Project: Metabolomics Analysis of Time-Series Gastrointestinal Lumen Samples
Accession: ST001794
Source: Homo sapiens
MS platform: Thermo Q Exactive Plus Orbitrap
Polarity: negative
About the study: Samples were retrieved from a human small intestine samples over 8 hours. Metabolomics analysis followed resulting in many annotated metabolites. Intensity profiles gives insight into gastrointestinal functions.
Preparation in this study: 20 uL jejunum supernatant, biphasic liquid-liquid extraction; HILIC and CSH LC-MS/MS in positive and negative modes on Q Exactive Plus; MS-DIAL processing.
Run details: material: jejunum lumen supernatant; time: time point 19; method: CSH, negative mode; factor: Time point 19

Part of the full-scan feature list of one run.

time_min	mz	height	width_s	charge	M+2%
9.26	316.9227	6.0e4	13	-	-
9.26	141.0217	2.2e5	7	-	-
9.26	213.0890	1.6e5	4	-	-
9.26	148.1116	1.5e5	6	-	-
9.26	115.9191	1.4e5	2	-	-
9.27	352.9280	1.1e5	10	-	-
9.27	288.9080	6.6e4	7	-	-
9.28	213.0144	6.3e4	6	-	-
9.29	174.9911	7.4e4	3	-	-
9.29	219.0062	6.1e4	4	-	-
9.30	141.0472	2.0e5	2	-	-
9.30	248.9962	1.6e5	2	-	-
9.30	141.0079	1.3e5	2	-	-
9.30	136.9897	1.3e5	3	-	-
9.30	297.1523	1.2e5	4	-	-
9.30	445.3527	7.1e4	4	-	-
9.30	166.9823	6.5e4	8	-	-
9.30	365.2659	6.0e4	6	-	-
9.30	314.9679	5.7e4	2	-	-
9.31	143.0196	3.2e5	62	-	-
9.31	129.0542	1.1e5	2	-	-
9.31	157.0104	7.2e4	4	-	-
9.31	316.1032	1.8e5	12	-	-
9.32	530.9980	5.9e4	3	-	-
9.33	118.0283	2.5e5	9	-	-
9.33	213.1342	1.6e5	6	-	-
9.33	157.0855	1.6e5	3	-	-
9.34	211.2272	1.9e5	3	-	-
9.34	159.9775	7.4e4	4	-	-
9.34	154.9947	7.0e4	10	-	-
9.34	332.2696	6.1e4	3	-	-
9.34	414.9972	5.8e4	2	-	-
9.34	137.0260	2.1e5	8	-	-
9.34	274.9708	1.2e5	6	-	-
9.34	213.0229	1.1e5	3	-	-
9.34	405.3031	7.0e4	5	-	-
9.35	246.9801	1.1e5	8	-	-
9.37	135.0344	2.4e5	6	-	-
9.37	316.9776	1.4e5	3	-	-
9.37	215.0811	1.1e5	7	-	-
9.37	219.0061	6.4e4	21	-	-
9.38	140.9844	2.5e5	3	-	-
9.38	500.9148	7.5e4	8	-	-
9.38	232.9644	6.7e4	4	-	-
9.38	256.9564	5.6e4	5	-	-
9.38	141.0088	2.0e5	3	-	-
9.38	332.9945	1.2e5	14	-	-
9.39	146.9644	7.7e4	12	-	-
9.39	497.0008	6.4e4	18	-	-
9.40	322.8929	6.3e4	10	-	-
9.40	119.0235	6.0e4	5	-	-
9.41	382.9142	1.7e5	3	-	-
9.41	374.0130	1.5e5	4	-	-
9.41	445.3522	6.3e4	2	-	-
9.41	374.8935	6.0e4	6	-	-
9.41	336.9089	1.7e5	4	-	-
9.41	159.9774	6.2e4	2	-	-
9.42	157.0104	7.2e4	35	-	-
9.42	292.0099	6.5e4	18	-	-
9.42	405.3025	6.0e4	2	-	-
9.43	141.0088	1.7e5	3	-	-
9.43	418.9117	1.7e5	6	-	-
9.43	294.1786	5.6e4	4	-	-
9.44	348.9650	1.4e5	3	-	-
9.44	522.9995	1.3e5	4	-	-
9.44	394.2618	9.4e4	25	-	-
9.44	468.9686	6.4e4	4	-	-
9.44	292.9451	7.7e4	7	-	-
9.45	212.0476	2.2e5	3	-	-
9.45	141.0472	2.1e5	10	-	-
9.45	155.9455	1.9e5	4	-	-
9.45	215.0810	6.8e4	5	-	-
9.45	146.0232	6.7e4	4	-	-
9.45	478.9325	5.7e4	3	-	-
9.46	396.9295	2.6e5	20	-	-
9.46	135.0343	2.3e5	6	-	-
9.46	116.9269	1.8e5	6	-	-
9.46	619.4593	1.8e5	2	-	-
9.46	394.2865	1.3e5	7	-	-
9.47	141.0219	2.1e5	10	-	-
9.47	121.0279	1.7e5	3	-	-
9.47	450.3132	6.9e4	4	-	-
9.47	480.9880	6.1e4	6	-	-
9.47	160.9723	6.0e4	11	-	-
9.47	448.9953	2.3e5	2	-	-
9.47	227.2007	1.5e5	6	-	-
9.47	278.9378	1.4e5	1	-	-
9.47	277.0273	7.5e4	7	-	-
9.48	363.2561	7.7e4	5	-	-
9.49	143.9899	1.3e5	2	-	-
9.50	141.0088	2.2e5	6	-	-
9.50	212.9264	2.7e5	5	-	-
9.50	211.2265	2.6e5	4	-	-
9.50	300.1252	6.5e4	3	-	-
9.51	413.0018	1.8e5	6	-	-
9.51	212.1029	1.2e5	8	-	-
9.51	211.0661	7.7e4	7	-	-
9.52	137.0259	2.5e5	6	-	-
9.52	141.0210	1.9e5	11	-	-
9.52	235.9785	1.1e5	5	-	-
9.52	322.9475	1.7e5	3	-	-
9.52	465.3244	1.4e5	3	-	-
9.52	445.3530	1.3e5	4	-	-
9.52	159.9775	1.0e5	19	-	-
9.52	138.0181	7.2e4	32	-	-
9.53	212.0517	2.8e5	4	-	-
9.53	705.5512	7.3e4	3	-	-
9.54	409.2437	1.7e5	10	-	-
9.54	795.5934	1.4e5	8	-	-
9.54	272.0952	6.4e4	5	-	-
9.54	352.9279	6.0e4	5	-	-
9.54	213.0141	6.0e4	3	-	-
9.54	439.2824	1.8e5	5	-	-
9.54	269.2480	1.5e5	3	-	-
9.54	404.9505	1.4e5	4	-	-
9.54	405.3030	1.3e5	3	-	-
9.54	220.0190	7.6e4	14	-	-
9.54	297.1521	7.2e4	26	-	-
9.54	218.9624	7.0e4	3	-	-
9.54	294.1784	6.4e4	3	-	-
9.55	507.3744	2.0e5	7	-	-
9.55	212.0960	2.0e5	4	-	-
9.55	156.9795	1.5e5	3	-	-
9.55	404.8959	1.5e5	4	-	-
9.55	383.1736	7.9e4	23	-	-
9.55	464.9168	6.4e4	3	-	-
9.56	398.9854	1.6e5	3	-	-
9.56	256.9564	1.5e5	4	-	-
9.56	316.9772	1.5e5	9	-	-
9.56	434.9796	1.2e5	8	-	-
9.56	334.1058	8.0e4	19	-	-
9.56	337.2352	6.8e4	4	-	-
9.57	336.9631	3.2e5	13	-	-
9.57	140.9846	2.8e5	4	-	-
9.57	325.1833	2.7e5	4	-	-
9.57	492.3607	2.6e5	13	-	-
9.57	142.0395	7.0e4	6	-	-
9.57	242.9844	6.2e4	3	-	-
9.57	220.9592	5.8e4	3	-	-
9.58	239.0947	1.7e5	5	-	-
9.58	352.9765	1.4e5	3	-	-
9.58	450.3134	1.3e5	4	-	-
9.58	490.9829	6.8e4	5	-	-
9.58	141.0088	2.1e5	6	-	-
9.58	347.0102	1.2e5	3	-	-
9.59	292.8906	2.0e5	5	-	-
9.59	374.8932	1.4e5	5	-	-
9.59	363.2562	1.2e5	3	-	-
9.59	469.2103	6.1e4	3	-	-
9.60	135.0344	2.7e5	8	-	-
9.60	482.3318	7.1e4	17	-	-
9.60	205.1585	3.8e5	179	-	-
9.60	246.9802	1.3e5	6	-	-
9.60	215.0802	9.7e4	6	-	-
9.60	468.9688	7.4e4	6	-	-
9.60	129.0542	6.4e4	13	-	-
9.60	240.1048	5.9e4	2	-	-
9.61	238.9678	6.0e4	4	-	-
9.61	288.9080	5.9e4	5	-	-
9.62	332.2695	6.0e4	8	-	-
9.62	232.9781	2.0e5	3	-	-
9.62	174.9909	6.2e4	5	-	-
9.63	231.9776	7.1e4	4	-	-
9.63	470.2669	6.8e4	6	-	-
9.63	352.9278	6.8e4	8	-	-
9.64	140.9849	2.8e5	9	-	-
9.64	427.0171	1.5e5	3	-	-
9.65	138.0181	7.9e4	5	-	-
9.65	119.0235	5.8e4	4	-	-
9.65	141.0089	2.1e5	10	-	-
9.66	426.9321	2.3e5	6	-	-
9.66	284.2668	1.7e5	12	-	-
9.66	116.0238	6.1e4	11	-	-
9.67	463.0112	2.1e5	2	-	-
9.67	166.9822	7.2e4	6	-	-
9.67	160.9723	6.8e4	19	-	-
9.68	274.9708	7.1e4	10	-	-
9.68	297.9966	6.4e4	3	-	-
9.69	465.3240	1.5e5	9	-	-
9.69	239.0948	6.8e4	5	-	-
9.69	292.9451	5.8e4	4	-	-
9.69	135.0343	2.4e5	5	-	-
9.69	396.9702	7.4e4	10	-	-
9.69	522.9512	7.3e4	4	-	-
9.69	279.2315	6.5e4	5	-	-
9.69	821.6398	6.3e4	3	-	-
9.70	226.0896	2.1e5	3	-	-
9.70	213.0145	9.5e4	5	-	-
9.70	114.9347	6.1e4	13	-	-
9.71	212.9264	1.8e5	3	-	-
9.71	409.2434	1.3e5	4	-	-
9.71	347.0103	5.7e4	3	-	-
9.72	196.0239	1.4e5	3	-	-
9.72	211.9281	6.2e4	6	-	-
9.72	245.0670	5.6e4	4	-	-
9.72	213.0208	1.6e5	16	-	-
9.72	266.9623	6.5e4	5	-	-
9.72	508.9837	6.4e4	11	-	-
9.73	135.0343	2.6e5	9	-	-
9.74	141.0216	2.2e5	3	-	-
9.74	426.9808	2.1e5	9	-	-
9.75	314.9678	6.1e4	4	-	-
9.75	445.3527	1.1e5	13	-	-
9.75	334.1055	7.2e4	9	-	-
9.75	126.9960	7.2e4	4	-	-
9.75	322.8931	6.3e4	3	-	-
9.75	469.2102	6.0e4	7	-	-
9.76	211.2244	1.4e5	4	-	-
9.76	154.9947	7.7e4	14	-	-
9.76	359.0304	5.7e4	7	-	-
9.77	116.9709	3.6e5	46	-	-
9.77	507.3715	2.1e5	2	-	-
9.77	316.9832	2.0e5	3	-	-
9.77	337.2350	7.4e4	8	-	-
9.77	277.0274	5.9e4	3	-	-
9.77	282.2509	1.3e5	4	-	-
9.78	141.0455	2.7e5	11	-	-
9.78	215.0810	9.4e4	8	-	-
9.78	220.0189	7.8e4	20	-	-
9.79	434.9797	1.5e5	7	-	-
9.79	480.9884	7.0e4	5	-	-
9.79	414.9974	6.6e4	14	-	-
9.80	217.0065	7.2e4	4	-	-
9.81	137.0260	2.3e5	11	-	-
9.81	215.0809	7.4e4	5	-	-
9.81	146.9643	6.5e4	5	-	-
9.81	316.9769	5.9e4	4	-	-
9.81	127.0360	5.7e4	5	-	-
9.82	262.0201	2.3e5	6	-	-
9.82	370.8674	1.2e5	3	-	-
9.82	235.9785	1.1e5	20	-	-
9.82	186.1123	1.3e5	4	-	-
9.82	269.2479	6.9e4	6	-	-
9.83	310.9011	2.2e5	3	-	-
9.83	482.3316	7.4e4	19	-	-
9.83	777.5908	6.5e4	8	-	-
9.84	234.9810	7.5e4	6	-	-
9.84	212.0960	2.4e5	26	-	-
9.84	577.4126	1.5e5	5	-	-
9.84	404.8961	1.5e5	3	-	-
9.84	483.3262	1.5e5	11	-	-
9.84	158.9777	7.3e4	2	-	-
9.84	508.8806	6.6e4	4	-	-
9.84	331.0352	6.0e4	8	-	-
9.85	140.9844	2.7e5	11	-	-
9.85	146.0232	6.6e4	10	-	-
9.86	270.9742	7.1e4	6	-	-
9.86	274.1803	6.9e4	4	-	-
9.86	227.2008	6.4e4	4	-	-
9.87	211.2260	3.5e5	3	-	-
9.87	212.9269	3.2e5	4	-	-
9.87	176.9481	7.9e4	4	-	-
9.87	141.0064	6.8e4	4	-	-
9.87	159.9775	6.2e4	8	-	-
9.88	141.0089	2.4e5	9	-	-
9.88	398.9855	1.9e5	5	-	-
9.88	347.0100	1.2e5	7	-	-
9.89	820.6405	2.0e5	3	-	-
9.89	316.9774	1.6e5	3	-	-
9.89	300.9110	1.4e5	9	-	-
9.89	159.1012	8.2e4	24	-	-
9.90	141.0213	2.2e5	14	-	-
9.90	129.9742	5.8e4	2	-	-
9.90	215.0808	7.5e4	4	-	-
9.90	288.9079	7.1e4	3	-	-
9.90	805.6223	6.6e4	3	-	-
9.91	430.9675	8.0e4	10	-	-
9.91	468.9685	6.0e4	4	-	-
9.92	819.6383	3.8e5	4	-	-
9.92	262.9262	1.4e5	4	-	-
9.92	508.3474	1.3e5	3	-	-
9.92	256.9562	8.0e4	16	-	-
9.92	219.0061	6.5e4	5	-	-
9.92	272.0951	5.9e4	5	-	-
9.92	370.8676	1.3e5	10	-	-
9.92	464.9169	6.0e4	3	-	-
9.92	590.9383	5.8e4	6	-	-
9.93	445.3524	1.6e5	4	-	-
9.93	891.6760	1.2e5	10	-	-
9.93	384.9698	7.0e4	6	-	-
9.93	394.2618	6.9e4	5	-	-
9.94	352.9767	1.4e5	4	-	-
9.94	231.9776	7.4e4	6	-	-
9.94	232.9645	6.8e4	10	-	-
9.95	135.0344	2.0e5	5	-	-
9.95	213.1356	1.4e5	6	-	-
9.95	166.9924	6.6e4	6	-	-
9.95	129.0542	6.5e4	13	-	-
9.95	139.0055	4.9e5	4	-	-
9.95	284.9896	4.7e5	211	-	-
9.95	705.5509	1.2e5	3	-	-
9.95	500.9150	6.8e4	5	-	-
9.95	466.9717	6.0e4	4	-	-
9.95	337.2350	5.7e4	8	-	-
9.95	341.1264	5.6e4	5	-	-
9.96	266.9624	8.3e4	11	-	-
9.96	246.9802	7.0e4	6	-	-
9.96	277.0274	6.4e4	2	-	-
9.96	233.1538	6.2e4	7	-	-
9.97	212.0493	1.5e5	7	-	-
9.97	176.9481	7.8e4	5	-	-
9.98	497.0005	1.5e5	9	-	-
9.98	795.5934	1.4e5	4	-	-
9.98	127.0360	6.9e4	5	-	-
9.98	480.9875	6.6e4	10	-	-
9.98	334.1056	6.4e4	8	-	-
9.98	154.9947	1.3e5	3	-	-
9.99	135.0342	2.5e5	2	-	-
9.99	292.8905	1.7e5	5	-	-
9.99	508.9351	1.6e5	4	-	-
9.99	215.0813	9.0e4	3	-	-
10.00	434.3371	2.5e5	14	-	-
10.00	118.9679	1.8e5	7	-	-
10.00	370.2429	1.4e5	3	-	-
10.00	141.0243	1.0e5	3	-	-
10.00	414.8860	7.5e4	13	-	-
10.00	242.9844	7.2e4	16	-	-
10.00	365.2660	6.4e4	13	-	-
10.00	347.0105	6.2e4	4	-	-
10.00	240.9445	1.9e5	16	-	-
10.00	115.9191	1.7e5	3	-	-
10.01	414.9974	1.3e5	3	-	-
10.03	141.0217	2.5e5	9	-	-
10.03	341.1265	5.9e4	6	-	-
10.03	142.0032	5.9e4	3	-	-
10.03	137.0260	2.3e5	15	-	-
10.03	297.1518	1.1e5	5	-	-
10.03	468.9687	7.3e4	10	-	-
10.03	352.9281	6.4e4	6	-	-
10.03	119.0235	6.0e4	3	-	-
10.03	143.0697	5.7e4	8	-	-
10.04	141.0088	2.5e5	4	-	-
10.04	486.8990	1.3e5	11	-	-
10.04	470.2669	7.2e4	7	-	-
10.04	316.9227	5.6e4	4	-	-
10.05	218.9624	7.2e4	6	-	-
10.05	478.9323	5.9e4	7	-	-
10.06	212.9265	2.7e5	5	-	-
10.06	404.9508	1.3e5	6	-	-
10.06	300.1251	7.6e4	7	-	-
10.06	211.9281	7.5e4	7	-	-
10.06	384.9702	6.3e4	4	-	-
10.06	135.0344	2.8e5	18	-	-
10.06	138.0182	1.4e5	3	-	-
10.06	227.2008	1.2e5	7	-	-
10.06	405.3027	7.7e4	14	-	-
10.06	119.9454	6.5e4	4	-	-
10.06	522.9512	6.4e4	10	-	-
10.07	212.0996	2.1e5	7	-	-
10.07	232.9644	6.0e4	5	-	-
10.08	290.1755	5.8e4	5	-	-
10.09	445.3524	7.0e4	18	-	-
10.09	141.0217	2.6e5	5	-	-
10.09	181.0080	1.8e5	4	-	-
10.09	176.9482	1.3e5	4	-	-
10.09	119.0235	7.1e4	3	-	-
10.09	302.0873	6.2e4	3	-	-
10.09	174.9910	5.7e4	5	-	-
10.10	465.3233	1.7e5	2	-	-
10.10	300.0085	1.5e5	2	-	-
10.10	157.0104	8.2e4	7	-	-
10.10	334.1057	5.7e4	4	-	-
10.11	136.9896	1.4e5	4	-	-
10.11	508.9840	7.1e4	5	-	-
10.11	213.1335	1.6e5	12	-	-
10.11	500.9146	6.9e4	10	-	-
10.12	226.0896	1.6e5	4	-	-
10.12	215.0812	6.8e4	8	-	-
10.12	495.0048	5.8e4	5	-	-
10.13	211.2261	2.6e5	17	-	-
10.13	233.9231	1.9e5	6	-	-
10.13	239.0949	1.4e5	3	-	-
10.13	470.2665	6.2e4	2	-	-
10.14	140.9861	2.1e5	3	-	-
10.14	336.9089	1.8e5	6	-	-
10.14	148.1116	1.6e5	4	-	-
10.14	220.0191	7.0e4	5	-	-
10.14	212.0518	1.7e5	7	-	-
10.14	235.9785	5.6e4	3	-	-
10.15	334.9493	1.3e5	5	-	-
10.15	282.2510	1.2e5	6	-	-
10.16	141.0089	2.3e5	8	-	-
10.16	160.9723	5.9e4	3	-	-
10.17	212.0482	2.0e5	9	-	-
10.17	482.3318	6.6e4	10	-	-
10.17	137.0260	2.2e5	6	-	-
10.17	262.9754	1.3e5	3	-	-
10.17	365.2663	6.8e4	6	-	-
10.17	226.0535	6.2e4	6	-	-
10.18	218.9625	5.8e4	3	-	-
10.19	140.9842	3.0e5	5	-	-
10.19	212.1028	1.9e5	5	-	-
10.19	337.2352	7.6e4	11	-	-
10.19	508.8807	5.9e4	6	-	-
10.20	212.0550	4.3e5	41	-	-
10.20	212.0433	1.1e5	4	-	-
10.20	255.1527	5.8e4	4	-	-
10.21	141.0215	2.1e5	6	-	-
10.21	213.0209	1.4e5	8	-	-
10.21	306.9547	7.6e4	3	-	-
